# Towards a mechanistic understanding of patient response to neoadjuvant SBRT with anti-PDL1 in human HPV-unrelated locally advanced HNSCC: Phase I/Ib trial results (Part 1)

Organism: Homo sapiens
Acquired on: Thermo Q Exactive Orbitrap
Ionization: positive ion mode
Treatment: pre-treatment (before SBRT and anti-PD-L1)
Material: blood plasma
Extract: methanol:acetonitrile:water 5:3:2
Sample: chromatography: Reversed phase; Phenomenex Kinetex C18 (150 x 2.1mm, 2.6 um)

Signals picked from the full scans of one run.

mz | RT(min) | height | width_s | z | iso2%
520.339 | 2.71 | 4.3e4 | 9 | 1 | -
732.553 | 2.71 | 3.8e4 | 2 | 1 | -
749.588 | 2.71 | 3.2e4 | 2 | - | -
482.405 | 2.71 | 2.8e4 | 2 | - | -
725.557 | 2.71 | 2.8e4 | 3 | 1 | -
828.550 | 2.71 | 2.8e4 | 3 | - | -
526.431 | 2.71 | 2.3e4 | 2 | - | -
438.379 | 2.71 | 2.2e4 | 4 | - | -
796.524 | 2.71 | 2.1e4 | 4 | - | -
83.487 | 2.71 | 2.1e4 | 4 | - | -
838.509 | 2.71 | 1.8e4 | 5 | - | -
797.585 | 2.71 | 1.7e4 | 7 | - | -
156.042 | 2.71 | 1.7e4 | 5 | - | -
834.598 | 2.71 | 1.6e4 | 13 | 1 | -
705.582 | 2.71 | 1.4e4 | 3 | - | -
782.060 | 2.71 | 1.4e4 | 5 | - | -
150.128 | 2.71 | 1.3e4 | 8 | - | -
800.614 | 2.71 | 1.3e4 | 6 | - | -
103.087 | 2.71 | 1.2e4 | 7 | - | -
811.667 | 2.71 | 1.2e4 | 3 | - | -
729.589 | 2.71 | 1.1e4 | 4 | - | -
798.538 | 2.71 | 1.0e4 | 3 | - | -
100.027 | 2.71 | 7.3e3 | 4 | - | -
394.353 | 2.72 | 1.9e4 | 2 | - | -
169.145 | 2.72 | 8.0e3 | 5 | - | -
112.087 | 2.73 | 1.3e5 | 16 | 1 | -
154.134 | 2.73 | 1.1e4 | 10 | - | -
350.326 | 2.73 | 1.1e4 | 3 | - | -
194.140 | 2.73 | 1.0e4 | 3 | - | -
355.282 | 2.73 | 8.4e3 | 2 | - | -
115.070 | 2.73 | 6.9e3 | 4 | - | -
554.176 | 2.73 | 6.7e4 | 2 | 1 | 29
281.247 | 2.73 | 3.0e4 | 3 | - | -
173.078 | 2.73 | 1.1e4 | 28 | - | -
136.076 | 2.73 | 1.1e4 | 4 | - | -
99.044 | 2.73 | 1.1e4 | 10 | - | -
157.097 | 2.73 | 6.9e3 | 8 | - | -
129.102 | 2.73 | 6.7e3 | 5 | - | -
132.066 | 2.74 | 1.0e4 | 34 | - | -
243.099 | 2.74 | 8.1e3 | 4 | - | -
100.053 | 2.74 | 7.2e3 | 5 | - | -
263.237 | 2.75 | 2.0e4 | 3 | - | -
369.351 | 2.75 | 1.2e4 | 3 | - | -
85.053 | 2.76 | 1.2e4 | 6 | - | -
269.107 | 2.76 | 8.9e3 | 6 | - | -
115.039 | 2.76 | 7.1e3 | 3 | - | -
148.050 | 2.76 | 6.2e3 | 4 | - | -
121.051 | 2.77 | 9.7e3 | 21 | - | -
119.053 | 2.77 | 7.4e3 | 3 | - | -
200.201 | 2.78 | 9.3e3 | 9 | - | -
103.956 | 2.78 | 8.8e3 | 4 | - | -
149.090 | 2.78 | 7.5e3 | 2 | - | -
127.074 | 2.78 | 7.1e3 | 2 | - | -
113.060 | 2.78 | 4.1e4 | 6 | - | -
86.072 | 2.78 | 1.0e4 | 8 | - | -
145.985 | 2.78 | 9.8e3 | 4 | - | -
164.093 | 2.78 | 9.2e3 | 9 | - | -
189.077 | 2.79 | 1.1e4 | 5 | - | -
166.086 | 2.79 | 1.1e4 | 4 | - | -
109.102 | 2.79 | 8.6e3 | 5 | - | -
216.124 | 2.79 | 7.9e3 | 6 | - | -
269.226 | 2.80 | 1.4e5 | 2 | 1 | -
235.093 | 2.80 | 1.1e4 | 9 | - | -
236.114 | 2.81 | 1.2e4 | 5 | - | -
127.106 | 2.81 | 7.4e3 | 2 | - | -
146.117 | 2.82 | 7.2e4 | 2 | - | -
775.603 | 2.82 | 4.8e4 | 6 | - | -
156.041 | 2.82 | 2.8e4 | 2 | - | -
766.573 | 2.82 | 1.6e4 | 9 | - | -
838.509 | 2.82 | 1.5e4 | 9 | - | -
227.154 | 2.82 | 1.5e4 | 3 | - | -
705.582 | 2.82 | 1.3e4 | 8 | - | -
794.564 | 2.82 | 1.3e4 | 9 | - | -
542.321 | 2.82 | 1.1e4 | 9 | - | -
772.582 | 2.82 | 1.1e4 | 3 | - | -
812.610 | 2.82 | 1.1e4 | 2 | - | -
797.585 | 2.82 | 1.0e4 | 4 | - | -
240.232 | 2.82 | 1.0e4 | 3 | - | -
831.567 | 2.82 | 8.3e3 | 3 | - | -
102.068 | 2.82 | 7.8e3 | 3 | - | -
832.581 | 2.83 | 1.4e4 | 19 | - | -
134.045 | 2.83 | 1.0e4 | 8 | - | -
114.079 | 2.83 | 9.0e3 | 2 | - | -
127.062 | 2.84 | 1.2e4 | 12 | - | -
245.114 | 2.84 | 9.9e3 | 7 | - | -
595.136 | 2.84 | 9.8e3 | 2 | - | -
85.061 | 2.84 | 9.3e3 | 4 | - | -
87.045 | 2.84 | 9.2e3 | 4 | - | -
151.070 | 2.84 | 9.0e3 | 11 | - | -
241.074 | 2.84 | 8.8e3 | 9 | - | -
86.037 | 2.84 | 8.5e3 | 7 | - | -
113.091 | 2.84 | 8.2e3 | 7 | - | -
143.045 | 2.84 | 8.2e3 | 2 | - | -
94.041 | 2.84 | 7.6e3 | 6 | - | -
611.167 | 2.85 | 1.5e4 | 15 | - | -
146.081 | 2.85 | 1.4e4 | 19 | - | -
168.065 | 2.85 | 1.1e4 | 15 | - | -
299.079 | 2.85 | 1.1e4 | 7 | - | -
100.113 | 2.85 | 1.0e4 | 8 | - | -
281.051 | 2.85 | 9.9e3 | 8 | - | -
164.093 | 2.85 | 9.8e3 | 2 | - | -
123.043 | 2.85 | 9.8e3 | 4 | - | -
224.067 | 2.85 | 8.9e3 | 3 | - | -
167.081 | 2.85 | 8.6e3 | 4 | - | -
202.072 | 2.85 | 6.9e3 | 3 | - | -
126.074 | 2.86 | 1.3e4 | 12 | - | -
269.211 | 2.86 | 1.1e4 | 7 | - | -
150.077 | 2.86 | 1.0e4 | 6 | - | -
216.124 | 2.86 | 9.6e3 | 2 | - | -
111.056 | 2.86 | 1.2e5 | 39 | - | -
113.060 | 2.86 | 3.3e4 | 3 | - | -
108.064 | 2.86 | 9.6e3 | 3 | - | -
115.070 | 2.86 | 8.6e3 | 3 | - | -
110.080 | 2.86 | 8.6e3 | 4 | - | -
150.128 | 2.88 | 7.9e3 | 3 | - | -
181.085 | 2.88 | 6.9e3 | 4 | - | -
256.263 | 2.89 | 5.6e4 | 3 | - | -
118.065 | 2.89 | 1.1e4 | 14 | - | -
119.053 | 2.89 | 1.0e4 | 3 | - | -
105.091 | 2.89 | 9.8e3 | 4 | - | -
145.985 | 2.89 | 8.4e3 | 3 | - | -
115.076 | 2.89 | 8.2e3 | 4 | - | -
129.102 | 2.90 | 1.1e4 | 12 | - | -
97.053 | 2.90 | 1.6e4 | 8 | - | -
374.098 | 2.90 | 1.3e4 | 24 | - | -
113.060 | 2.91 | 3.7e4 | 3 | - | -
86.037 | 2.91 | 1.0e4 | 4 | - | -
112.059 | 2.91 | 9.8e3 | 3 | - | -
282.279 | 2.92 | 9.7e4 | 2 | 1 | -
768.551 | 2.92 | 1.8e4 | 6 | - | -
127.074 | 2.92 | 1.6e4 | 4 | - | -
346.009 | 2.92 | 1.6e4 | 17 | - | -
121.975 | 2.92 | 1.2e4 | 13 | - | -
85.061 | 2.92 | 1.4e4 | 3 | - | -
148.051 | 2.92 | 1.0e4 | 4 | - | -
227.154 | 2.92 | 9.6e3 | 7 | - | -
123.069 | 2.92 | 9.6e3 | 14 | - | -
206.067 | 2.93 | 1.3e4 | 4 | - | -
222.098 | 2.93 | 1.2e4 | 10 | - | -
170.096 | 2.93 | 1.1e4 | 11 | - | -
102.068 | 2.93 | 1.1e4 | 5 | - | -
196.119 | 2.94 | 1.4e4 | 46 | - | -
170.081 | 2.94 | 1.3e4 | 7 | - | -
82.639 | 2.94 | 2.0e4 | 6 | - | -
154.093 | 2.94 | 1.3e4 | 25 | - | -
106.053 | 2.94 | 9.6e3 | 2 | - | -
201.101 | 2.95 | 1.5e4 | 10 | - | -
166.080 | 2.95 | 1.1e4 | 5 | - | -
117.022 | 2.95 | 1.0e4 | 3 | - | -
356.070 | 2.95 | 9.8e3 | 4 | - | -
201.096 | 2.95 | 9.4e3 | 5 | - | -
80.949 | 2.96 | 8.5e4 | 16 | - | -
223.988 | 2.96 | 1.5e4 | 10 | - | -
121.051 | 2.96 | 1.3e4 | 11 | - | -
173.078 | 2.96 | 1.3e4 | 10 | - | -
297.242 | 2.96 | 1.3e4 | 31 | - | -
150.128 | 2.96 | 1.2e4 | 4 | - | -
131.534 | 2.96 | 1.0e4 | 2 | - | -
155.118 | 2.96 | 9.9e3 | 4 | - | -
118.065 | 2.96 | 1.4e4 | 5 | - | -
197.067 | 2.96 | 1.4e4 | 5 | - | -
179.056 | 2.96 | 1.3e4 | 11 | - | -
114.079 | 2.96 | 1.1e4 | 5 | - | -
168.065 | 2.96 | 1.0e4 | 5 | - | -
135.055 | 2.96 | 9.9e3 | 2 | - | -
147.078 | 2.97 | 1.7e4 | 21 | - | -
595.135 | 2.97 | 1.0e4 | 4 | - | -
138.995 | 2.97 | 7.9e3 | 3 | - | -
72.058 | 2.98 | 1.2e4 | 18 | - | -
228.232 | 2.98 | 1.0e4 | 5 | - | -
299.079 | 2.98 | 1.0e4 | 4 | - | -
142.110 | 2.98 | 9.1e3 | 3 | - | -
111.092 | 2.98 | 1.8e5 | 16 | - | -
97.053 | 2.99 | 2.5e4 | 9 | - | -
146.081 | 2.99 | 1.3e4 | 2 | - | -
86.084 | 2.99 | 1.2e4 | 5 | - | -
408.308 | 3.00 | 3.9e4 | 2 | - | -
240.232 | 3.00 | 1.1e4 | 12 | - | -
226.180 | 3.01 | 9.7e4 | 2 | - | -
209.153 | 3.01 | 5.5e4 | 2 | - | -
198.185 | 3.01 | 2.6e4 | 5 | - | -
83.040 | 3.01 | 2.5e4 | 7 | - | -
191.143 | 3.01 | 2.3e4 | 2 | - | -
173.132 | 3.01 | 2.2e4 | 3 | - | -
264.090 | 3.01 | 1.9e4 | 14 | - | -
189.101 | 3.01 | 1.3e4 | 12 | - | -
236.114 | 3.01 | 1.3e4 | 8 | - | -
131.533 | 3.02 | 1.1e4 | 2 | - | -
127.062 | 3.02 | 9.9e3 | 2 | - | -
781.554 | 3.03 | 1.3e5 | 4 | - | -
369.351 | 3.03 | 7.7e4 | 4 | 1 | -
805.554 | 3.03 | 5.3e4 | 2 | - | -
146.117 | 3.03 | 4.1e4 | 5 | - | -
756.552 | 3.03 | 4.1e4 | 5 | - | -
796.581 | 3.03 | 3.8e4 | 3 | 1 | -
83.081 | 3.03 | 2.8e4 | 3 | - | -
768.588 | 3.03 | 2.1e4 | 4 | - | -
828.550 | 3.03 | 2.0e4 | 10 | - | -
254.248 | 3.03 | 1.7e4 | 4 | - | -
89.507 | 3.03 | 1.4e4 | 3 | - | -
